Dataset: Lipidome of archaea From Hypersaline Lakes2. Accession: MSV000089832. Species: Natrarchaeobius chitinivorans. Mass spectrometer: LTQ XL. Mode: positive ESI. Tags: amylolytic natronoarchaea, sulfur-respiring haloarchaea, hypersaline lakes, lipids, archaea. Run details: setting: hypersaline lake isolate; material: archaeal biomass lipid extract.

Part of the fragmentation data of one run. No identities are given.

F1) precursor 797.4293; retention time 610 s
strong (>30%): 453.3267 539.3449 625.3275 711.4119 712.3680
medium (5-30%): 281.1514 367.2427 368.2930 454.4333 540.3412 626.3983 674.1197 713.4111 778.3333 779.4088 795.6498

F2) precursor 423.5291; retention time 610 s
strong (>30%): 403.3942 404.8100 405.4334 406.4533 421.3303
medium (5-30%): 179.0975 227.1807 239.1825 311.3464 361.2166 362.3011 363.3296 376.4336 385.2695 387.3073 388.2492 407.3700 410.0999

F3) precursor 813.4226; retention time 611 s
strong (>30%): 469.2168 555.3919 641.3660 727.3823 728.4608 811.5977
medium (5-30%): 383.3376 427.4978 470.2214 471.2670 556.3224 642.3190 643.3802 729.5687 777.6728 793.7679 794.8198 795.6229

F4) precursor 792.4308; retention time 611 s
strong (>30%): 327.0120 431.1612 498.9861 517.1968 584.9921 671.0759 689.1469 775.2031 776.1907
medium (5-30%): 241.0677 345.1086 412.2996 412.9631 498.3536 603.2714 672.1273 690.2366 757.1465

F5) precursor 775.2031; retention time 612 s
strong (>30%): 412.7911 431.1697 498.7763 517.1809 585.0311 603.2773 671.1858 689.3537 757.2521
medium (5-30%): 240.8643 327.0920 345.2744 584.2072 670.4168 672.0853 756.4919
weak (<5%): 259.1649 499.9943

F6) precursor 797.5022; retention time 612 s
strong (>30%): 453.2874 539.2570 625.3843 711.4738 712.4388
medium (5-30%): 281.2997 367.3895 368.3198 454.3918 540.3311 626.3528 692.3356 713.4995 777.8481 778.4688 779.4678 795.8215

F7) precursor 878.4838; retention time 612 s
strong (>30%): 240.8562 326.8868 413.0359 431.0975 498.9175 517.1606 584.9807 603.2736 671.1193 689.2574 757.2413 775.2014 861.0908
medium (5-30%): 345.1464 499.9940 756.6294 842.9492 862.2792

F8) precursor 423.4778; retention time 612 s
strong (>30%): 405.3795 421.3599
medium (5-30%): 211.1466 239.1642 279.3146 291.2435 361.4009 364.2534 387.3660 388.3008 403.4011 406.3824 407.3455 410.2521
weak (<5%): 237.2653 311.3039 346.9363 367.3650

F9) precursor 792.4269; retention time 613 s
strong (>30%): 326.9144 412.9074 431.1378 498.9860 517.1274 584.8641 671.0633 689.2957 775.2481 776.3548
medium (5-30%): 240.9688 345.1898 585.9953 603.2291 671.9601 690.2462 756.9643 757.9860

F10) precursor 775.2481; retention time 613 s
strong (>30%): 431.1114 499.1434 517.2727 585.0213 603.2858 670.9885 689.2482 756.9727
medium (5-30%): 327.1085 345.3152 412.3214 413.0397 498.4771 584.3839 586.0718 670.2944 672.0042 690.4127

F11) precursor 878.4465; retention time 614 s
strong (>30%): 241.0631 326.8664 345.1630 412.8443 431.2540 498.8810 517.1992 585.0539 603.2164 670.9431 689.1080 756.9684 775.1854 861.2729
medium (5-30%): 499.9257 672.0232 843.0579 862.3143

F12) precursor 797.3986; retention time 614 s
strong (>30%): 453.2332 539.2736 625.4348 711.4643 712.4844
medium (5-30%): 281.2485 367.2468 368.3956 412.3416 454.2909 540.2870 626.3909 713.5029 761.7050 777.7657 778.4084 779.3494 795.7357

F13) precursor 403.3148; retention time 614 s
strong (>30%): 236.2789 341.2054 383.4046 385.3274 388.3488 401.2979
medium (5-30%): 151.1782 257.3249 275.3083 301.3604 342.2224 343.2591 359.3906 361.1667 367.4256 373.1821 386.3232 387.3806

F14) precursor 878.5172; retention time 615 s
strong (>30%): 240.9391 326.8961 345.1522 412.8530 431.1597 499.0790 517.2637 585.0372 603.1981 671.0007 689.1625 756.9489 775.2444 861.2631
medium (5-30%): 586.0430 672.0593 843.1164 862.3301

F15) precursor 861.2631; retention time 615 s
strong (>30%): 413.0452 431.1749 498.7944 517.1985 584.9637 603.2788 671.1165 689.4984 757.1782 775.1518
medium (5-30%): 327.0873 345.1919 412.0921 586.2504 670.1967 671.9855 756.0926 842.8718

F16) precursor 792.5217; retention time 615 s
strong (>30%): 327.0056 431.1254 498.8698 517.2091 584.9390 671.0513 689.2770 775.1684
medium (5-30%): 241.0657 345.1975 406.3970 407.4335 412.8836 586.1123 603.2596 690.3952 757.2772 776.1675

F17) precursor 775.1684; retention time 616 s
strong (>30%): 431.1273 498.8152 517.1470 584.9991 603.3466 670.8824 689.2432
medium (5-30%): 240.8770 326.9983 345.2459 413.1512 584.2678 604.4140 671.9099 756.4929 757.2113
weak (<5%): 499.8423 639.5248

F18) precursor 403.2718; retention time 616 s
strong (>30%): 341.2136 358.3639 365.4011 383.4676 384.7099 385.3538 401.4689
medium (5-30%): 151.1507 236.2590 237.1284 257.1223 273.2495 343.3405 356.6548 359.1485 367.4445 386.3601 387.2119

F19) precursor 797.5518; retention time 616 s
strong (>30%): 453.3096 539.3281 625.3383 711.3837 712.3751
medium (5-30%): 367.2955 368.4229 454.3640 540.3270 626.3588 627.4390 713.4024 763.4315 777.4756 778.2839 779.3886 780.5260 795.5912

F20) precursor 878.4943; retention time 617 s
strong (>30%): 240.8869 327.1006 345.2413 412.8305 431.1678 498.4405 499.0753 517.1297 585.0046 603.2551 671.0690 672.0710 689.2180 757.0965 775.3072 843.0228 861.2346 862.2317

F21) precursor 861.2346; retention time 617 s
strong (>30%): 498.8373 517.2692 585.0485 603.2184 670.8366 689.2187 756.9989 775.2758
medium (5-30%): 240.8548 326.7422 345.0399 413.0935 431.0430 584.4024 756.3209 758.1259 776.3848 842.8790

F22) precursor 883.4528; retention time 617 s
strong (>30%): 453.3269 539.3915 625.3337 711.3573 797.4058 798.4675 863.2224
medium (5-30%): 326.8513 518.4203 540.4342 586.0994 587.0747 605.2770 626.4846 673.0345 712.4664 759.0997 864.2668

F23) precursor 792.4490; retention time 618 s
strong (>30%): 326.8649 412.8336 431.1752 498.8727 517.1955 585.0568 670.8992 689.1629 775.2036 776.2379
medium (5-30%): 241.1085 345.1620 406.4398 407.4169 603.1046 690.2846 756.9938 757.8018

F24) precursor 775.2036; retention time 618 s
strong (>30%): 326.9562 431.2606 499.0849 517.1934 584.8925 603.2328 670.4404 671.0632 689.2752 757.0292
medium (5-30%): 240.9693 345.3142 412.4375 413.1023 497.6887 498.4249 583.6133 690.3398

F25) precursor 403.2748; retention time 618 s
strong (>30%): 341.0725 383.4608 385.2723 388.2584
medium (5-30%): 231.1699 236.1805 237.2914 275.3011 329.3437 342.1625 343.1700 344.4013 358.2596 359.0784 368.4386 384.4317 386.3970 401.3343

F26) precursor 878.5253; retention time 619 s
strong (>30%): 327.0232 345.0887 412.9186 431.2052 498.9515 517.2051 585.0377 603.2449 670.5138 671.1434 689.1576 757.0721 775.1650 861.2493
medium (5-30%): 241.2055 672.1827 843.0408 862.2903

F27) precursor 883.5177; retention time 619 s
strong (>30%): 453.3071 539.3081 625.3570 711.4565 797.5025 798.4957 863.2040
medium (5-30%): 500.0235 501.0631 540.3859 585.8699 586.9719 626.3671 673.0542 712.3967 758.4330 759.2925 864.2369

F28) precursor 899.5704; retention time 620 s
strong (>30%): 469.2333 555.3345 641.3446 727.3735 728.3912 813.3740 814.3681
medium (5-30%): 470.1994 556.3727 557.4169 642.3972 729.4371 815.3851 897.5198
weak (<5%): 383.1993 643.3323

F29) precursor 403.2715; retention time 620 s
strong (>30%): 341.1503 383.3785 384.6731 385.3838
medium (5-30%): 208.9881 301.2908 311.2741 329.2573 342.2154 343.0998 354.9320 357.6925 366.3638 367.4373 373.4375 386.1983 388.3359 389.3385

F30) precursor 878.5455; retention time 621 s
strong (>30%): 240.9322 326.9321 345.1772 412.9584 431.1099 498.8289 517.2833 584.9683 603.2134 671.0193 689.2121 757.0432 775.2141 861.1992 862.2341
medium (5-30%): 586.1010 672.0422 843.0898

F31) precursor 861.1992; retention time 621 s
strong (>30%): 517.2684 584.8580 670.8862 689.3402 757.0577 775.4108
medium (5-30%): 327.0782 345.0977 412.3797 413.1999 414.2057 431.1813 498.8020 603.2233 774.7164 843.2036
weak (<5%): 259.2032 671.7151

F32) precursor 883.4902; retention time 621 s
strong (>30%): 883.4975
medium (5-30%): 453.3044 539.2924 540.3947 625.3594 626.4550 711.3813 712.2718 797.4854 798.4803 863.2903
weak (<5%): 519.2771 585.8501 586.9877 605.2925 673.0743 777.3044 864.3718

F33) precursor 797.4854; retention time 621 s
strong (>30%): 367.2264 453.3491 539.2756 625.3418 626.4430 711.5153 712.6380
medium (5-30%): 281.0690 368.3040 454.4957 540.3634 713.5984

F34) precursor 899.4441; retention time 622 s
strong (>30%): 469.3403 555.2579 641.3399 727.3780 813.3985 814.3760
medium (5-30%): 383.1704 470.2791 556.3640 557.2602 642.4084 643.4017 728.3420 729.4366 815.3887 897.4450
weak (<5%): 233.2087

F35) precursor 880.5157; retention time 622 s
strong (>30%): 326.8630 412.9908 431.2103 499.1024 517.1400 584.9770 603.1679 671.0342 689.2174 757.1738 775.2942 861.2087 862.3030
medium (5-30%): 241.0410 345.1647 498.4383 586.0621 672.0356

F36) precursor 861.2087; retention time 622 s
strong (>30%): 499.1010 517.3570 584.8749 603.2264 671.0649 756.9750 775.2880
medium (5-30%): 259.3266 327.0571 345.1477 431.0955 498.3717 670.2670 672.1810 689.2244 758.0065 776.1917 842.9775

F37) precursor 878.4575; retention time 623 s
strong (>30%): 241.1473 326.9410 345.1671 412.9598 431.1998 498.9398 517.2459 585.0536 603.1346 671.0576 689.1796 757.0230 775.2143 861.2617 862.2551
medium (5-30%): 412.2885 672.1141 758.0540

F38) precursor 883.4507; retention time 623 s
strong (>30%): 453.2778 539.2958 625.3375 711.4673 712.5110 797.4890 798.4647 863.0970
medium (5-30%): 499.9054 500.9037 540.2582 586.0864 586.9940 626.3339 672.8464 758.5213 777.2543 864.2710

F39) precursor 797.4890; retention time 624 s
strong (>30%): 453.3933 539.2239 625.4133 711.4369 712.3740
medium (5-30%): 454.3080 540.1774 626.4783
weak (<5%): 367.3671

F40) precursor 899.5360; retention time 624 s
strong (>30%): 469.3652 555.2819 641.2604 727.3609 813.4320 814.4892
medium (5-30%): 383.3191 470.3786 556.3042 557.2812 642.3548 643.4206 728.3846 729.3760 815.4243 897.3870
weak (<5%): 233.2258

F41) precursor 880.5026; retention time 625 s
strong (>30%): 240.9722 326.9648 412.9166 431.1146 498.3738 498.9817 517.2012 585.0817 603.2761 671.0934 672.4145 689.2606 757.2043 775.1586 861.1606 862.1775
medium (5-30%): 345.1127 584.4811

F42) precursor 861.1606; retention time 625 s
strong (>30%): 498.8598 517.2563 584.8509 603.2462 671.1300 689.2722 756.9186 775.2947
medium (5-30%): 258.9814 327.1219 345.0557 431.1464 585.6065 670.2438 842.5793 843.2363
weak (<5%): 583.6143 844.0781

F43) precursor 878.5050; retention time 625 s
strong (>30%): 240.9381 327.0647 345.2119 412.9166 431.0695 498.9155 517.1761 585.0262 603.2253 671.0391 689.2891 757.1450 775.1521 861.0944 862.2214
medium (5-30%): 499.8185 672.0168 843.1511

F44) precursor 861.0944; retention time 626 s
strong (>30%): 327.0021 498.3849 517.2520 585.0974 603.2455 671.1224 689.3816 757.0253 775.2646
medium (5-30%): 345.1069 431.3668 499.1686 583.8532 672.1738 688.7220 756.3172 776.1479 842.8647

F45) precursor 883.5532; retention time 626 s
strong (>30%): 453.3068 539.3589 625.3996 711.4040 797.4767 798.4446
medium (5-30%): 281.1863 367.3090 454.2938 500.0367 540.3256 626.5024 712.4636 760.0096 799.4955 864.2321
weak (<5%): 587.9652 627.4704

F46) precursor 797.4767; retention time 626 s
strong (>30%): 453.3054 539.4443 625.3892 711.4310 712.3897
medium (5-30%): 281.2122 454.3895 540.3679 626.5204

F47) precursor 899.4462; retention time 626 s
strong (>30%): 469.2010 555.2916 641.4309 727.3646 813.3792 814.4388
medium (5-30%): 383.1967 470.1997 556.3283 557.2514 642.3481 643.3689 728.4474 729.4988 815.3967 897.7353
weak (<5%): 299.9315 471.3420

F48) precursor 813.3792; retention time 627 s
strong (>30%): 469.3762 555.3314 556.3301 641.2480 727.5215 728.4356
medium (5-30%): 383.3676 470.2711 642.4464

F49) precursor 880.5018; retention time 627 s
strong (>30%): 240.9917 326.9843 412.9817 431.1755 498.8556 517.2116 584.9598 603.3118 671.0449 689.2313 757.0741 775.2910 861.1325 862.1773
medium (5-30%): 345.2973 500.1104 586.0123 843.1003

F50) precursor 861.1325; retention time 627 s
strong (>30%): 498.8431 517.3694 585.1364 603.2983 670.9010 756.9792 775.3860
medium (5-30%): 240.9389 345.1387 412.8655 431.1969 584.4119 670.2892 688.8563 689.4973 755.9178 842.6894 843.4398

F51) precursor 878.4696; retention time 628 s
strong (>30%): 240.8891 326.9003 345.0819 412.7854 431.2209 498.9586 517.2240 585.0721 603.2252 671.0313 689.1377 756.9324 775.3043 861.2793
medium (5-30%): 586.1407 672.0190 843.1489 862.3405

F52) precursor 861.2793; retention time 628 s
strong (>30%): 499.0581 517.1555 584.8274 603.3383 671.2288 757.0819 775.1434
medium (5-30%): 327.2176 345.2888 412.1431 413.0998 431.2800 602.7291 670.5663 689.4291 755.9370 757.9375 843.0616

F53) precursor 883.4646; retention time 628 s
strong (>30%): 883.4515
medium (5-30%): 453.2407 539.2916 540.3437 586.9638 625.3800 626.4071 673.0294 711.4390 712.4471 759.0930 777.2089 797.4402 798.4385 863.1257
weak (<5%): 500.9730 605.2558 864.1763

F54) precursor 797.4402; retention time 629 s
strong (>30%): 453.2565 539.2483 625.4028 711.4924
medium (5-30%): 281.2450 367.2939 540.3891 626.3471 712.4796
weak (<5%): 195.0474 663.6227

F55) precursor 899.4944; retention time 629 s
strong (>30%): 469.1934 555.2715 641.3625 727.4099 813.4437 814.4568
medium (5-30%): 383.2766 470.2697 556.3326 557.3353 642.3710 643.4047 728.4557 729.4297 815.5366 897.6512
weak (<5%): 233.2378 471.2610

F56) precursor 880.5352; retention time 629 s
strong (>30%): 240.9801 327.0504 412.9304 431.1382 498.9186 517.2750 585.0428 603.2738 671.1000 672.1762 689.2430 756.9624 775.2325 861.3212 862.2381
medium (5-30%): 345.1445 586.0621 758.0599

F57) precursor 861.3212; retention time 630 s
strong (>30%): 498.9420 517.2133 584.8897 603.1928 671.0145 757.0355 775.3033
medium (5-30%): 326.2461 327.1204 412.8033 431.2938 518.2588 585.9037 689.2672 756.3439 758.2018 776.2560 842.6985

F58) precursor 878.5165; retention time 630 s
strong (>30%): 240.9273 327.1053 345.1332 412.9219 431.0734 498.9429 517.1939 584.9618 603.2585 670.9908 757.0654 775.1760 861.1774
medium (5-30%): 586.0234 672.0204 689.2784 843.2564 862.2979

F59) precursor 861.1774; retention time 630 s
strong (>30%): 326.7946 498.9583 517.2850 585.0331 603.2896 670.8986 689.1965 756.9402 775.2373
medium (5-30%): 241.0964 345.2699 412.8298 431.0898 499.6738 518.4538 842.3640 843.1345
weak (<5%): 671.7587

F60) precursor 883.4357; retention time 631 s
strong (>30%): 453.2205 539.4055 625.3878 672.9813 711.3780 797.4059 798.4307 863.2836
medium (5-30%): 499.9684 500.9927 519.2941 540.3456 586.9357 626.3495 712.4147 759.0952 862.6694 864.2417

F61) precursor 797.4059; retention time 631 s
strong (>30%): 453.3300 539.3641 625.4534 711.5561
medium (5-30%): 281.2897 454.4142 540.3910 626.4091 712.5936 713.3665

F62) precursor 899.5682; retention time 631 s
strong (>30%): 469.1950 555.2764 641.3569 727.4201 813.4256 814.4171
medium (5-30%): 470.2349 556.3673 557.3768 642.3458 643.3491 728.4470 729.5380 815.4274

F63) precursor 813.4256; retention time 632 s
strong (>30%): 469.3347 555.3452 556.3736 641.2908 727.4547 728.3994
medium (5-30%): 383.3256 470.2505 471.2607 557.3748 642.2328 729.1168

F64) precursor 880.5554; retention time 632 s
strong (>30%): 327.0690 345.1673 412.9692 431.1904 498.8965 517.1828 584.9978 603.2554 671.0232 689.2820 757.0371 775.2073 861.2063 862.1838
medium (5-30%): 241.0216 518.1409 586.0331 672.1076

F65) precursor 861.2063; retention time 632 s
strong (>30%): 517.2493 603.3331 670.9398 757.0778 775.2064
medium (5-30%): 241.0436 326.8933 345.1338 412.5041 413.1069 431.1664 499.1487 584.3939 585.0881 689.1967 756.1658 758.2067 842.9149

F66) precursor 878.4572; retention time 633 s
strong (>30%): 241.0386 326.8846 345.1049 412.9016 431.2492 498.9219 517.2468 585.0457 603.1769 671.1331 689.1918 756.9593 775.2733 843.0621 861.2957
medium (5-30%): 670.4296 672.0847 862.2421

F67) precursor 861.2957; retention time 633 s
strong (>30%): 498.8690 517.1738 584.8834 671.0721 756.9819 775.1273
medium (5-30%): 240.8109 327.1506 345.2220 412.7517 431.2407 602.6170 603.2966 670.1622 689.4620 775.7289 843.0745 859.7427

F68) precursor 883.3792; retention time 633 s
strong (>30%): 453.3170 539.2644 625.3457 711.5007 797.4590 798.5191 863.1821
medium (5-30%): 327.0674 540.2920 585.9698 586.9246 626.4070 672.2053 673.0698 691.2828 712.5008 759.0637 777.2911

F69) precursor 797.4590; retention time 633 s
strong (>30%): 453.2256 539.3600 625.4617 711.4753
medium (5-30%): 281.1571 367.2978 454.4089 540.2792 626.3380 712.4138 713.3547 778.7923

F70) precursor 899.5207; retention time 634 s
strong (>30%): 469.2686 555.2336 641.3663 727.4446 813.3914 814.4322
medium (5-30%): 383.2474 470.4236 556.3444 557.2150 642.4232 643.4160 728.4804 729.5130 815.4184 897.6730
weak (<5%): 291.2028 881.2375

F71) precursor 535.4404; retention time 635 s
strong (>30%): 133.1073 177.1352 283.1946 341.2944 385.2794
medium (5-30%): 221.2488 265.2654 284.3268 297.3213 342.2977 386.3228 447.4702 491.4327
weak (<5%): 195.1770 239.2993 492.4993

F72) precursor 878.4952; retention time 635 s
strong (>30%): 240.9288 327.0112 412.9842 431.1578 498.8348 517.1385 584.9450 603.2321 670.9911 689.3046 757.0974 775.2962 861.1578
medium (5-30%): 345.1817 412.1973 672.0491 843.1218 862.2253

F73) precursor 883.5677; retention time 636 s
strong (>30%): 453.3832 539.3335 625.3515 711.4249 797.5097 798.5284
medium (5-30%): 367.2689 454.3640 519.2972 540.3956 587.0356 626.4138 673.0211 674.1339 712.3735 799.4927 863.3112 864.2137

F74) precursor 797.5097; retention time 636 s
strong (>30%): 453.3596 539.4517 711.3771
medium (5-30%): 281.1943 367.0327 454.1636 540.4984 625.3835 626.5292 627.3936 712.3950
weak (<5%): 521.3703
